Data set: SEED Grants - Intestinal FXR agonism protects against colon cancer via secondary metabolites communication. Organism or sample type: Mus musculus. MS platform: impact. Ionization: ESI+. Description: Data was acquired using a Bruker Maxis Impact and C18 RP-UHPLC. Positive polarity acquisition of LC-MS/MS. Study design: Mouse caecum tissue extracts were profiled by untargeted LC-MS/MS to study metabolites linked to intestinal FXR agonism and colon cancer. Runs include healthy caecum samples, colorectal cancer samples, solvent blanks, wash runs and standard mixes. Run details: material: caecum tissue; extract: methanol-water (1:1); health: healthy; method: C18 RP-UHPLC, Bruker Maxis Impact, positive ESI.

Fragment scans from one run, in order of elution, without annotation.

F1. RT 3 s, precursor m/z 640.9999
strong (over 33%) | 240.9653 320.9893 477.9935 582.0158 602.0305 603.0237
medium (8 to 33%) | 132.9907 257.0069 319.1519 334.9471 378.9525 406.8092 439.9554 516.4630 518.0034 538.0829 541.9990 542.0530 620.9415 622.7637 636.9614 638.1284

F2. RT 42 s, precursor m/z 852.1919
strong (over 33%) | 229.1547 231.1704
medium (8 to 33%) | 230.1586 622.0289

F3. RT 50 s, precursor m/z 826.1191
strong (over 33%) | 622.0291
medium (8 to 33%) | 188.0707 623.0313
weak (up to 8%) | 205.0972

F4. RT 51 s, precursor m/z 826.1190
strong (over 33%) | 622.0291
medium (8 to 33%) | 188.0706 623.0321
weak (up to 8%) | 189.0734 205.0967

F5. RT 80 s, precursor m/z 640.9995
strong (over 33%) | 166.9170 200.0524 241.0864 244.1705 274.0359 312.9823 339.9401 340.9704 348.9857 357.0085 357.2149 362.0810 374.0710 399.9307 455.0183 484.9366 500.0928 522.5428 551.0497 582.0070 602.0181 622.0280 631.0010

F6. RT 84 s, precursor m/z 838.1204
strong (over 33%) | 622.0319
medium (8 to 33%) | 144.0806 217.0968 623.0356

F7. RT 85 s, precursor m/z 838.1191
strong (over 33%) | 622.0302
medium (8 to 33%) | 144.0809 217.0968 623.0471
weak (up to 8%) | 218.1001

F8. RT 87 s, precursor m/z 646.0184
strong (over 33%) | 644.0131
medium (8 to 33%) | 622.0330 646.0226
weak (up to 8%) | 175.0365 241.0970 253.9877 255.9227 302.9180 309.1718 322.3273 330.9202 332.0049 361.8986 421.9637 433.9407 480.8460 512.9816 530.0401 544.0428 586.2186 609.0872

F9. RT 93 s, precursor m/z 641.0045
strong (over 33%) | 602.0181
medium (8 to 33%) | 144.0635 162.0923 173.1362 175.0353 209.1169 212.0703 245.0183 271.0494 329.9525 409.0100 417.0684 425.1941 444.8961 447.0102 452.1637 481.9319 490.8821 518.0027 545.1617 558.0117 574.9498 582.0103 603.0259 622.0261

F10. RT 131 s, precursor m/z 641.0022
strong (over 33%) | 602.0201
medium (8 to 33%) | 255.1499 267.1229 284.0287 324.1189 372.9371 378.0910 436.9473 438.8503 443.1811 459.9627 463.8195 481.5616 496.9792 518.0115 525.0693 526.8159 536.0310 582.2340 603.0275

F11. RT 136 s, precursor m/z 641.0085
strong (over 33%) | 134.0202 195.0693 258.9851 289.9800 306.0266 312.9524 329.1429 348.8538 394.1685 409.2209 419.1740 424.9223 434.8845 436.9830 444.8740 455.0769 488.5540 509.9339 518.0109 521.2006 535.8826 560.1100 582.0163 602.0251 615.0098 637.9959 639.2657

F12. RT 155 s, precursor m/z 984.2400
strong (over 33%) | 363.2145 644.0128
medium (8 to 33%) | 175.0335 364.2080 645.0126
weak (up to 8%) | 162.0533 203.1033 228.0248 230.0931 361.1991 369.2561 380.1798 381.2310 498.2249 528.6183 539.1851 637.0801 672.6048 676.1294 717.0352 729.5491 741.2525 760.7573 773.6420 774.1868 776.2559 785.7687 801.5411 804.0804 812.6481 829.0472 837.3642 872.0000 890.9022 897.2770 961.6699
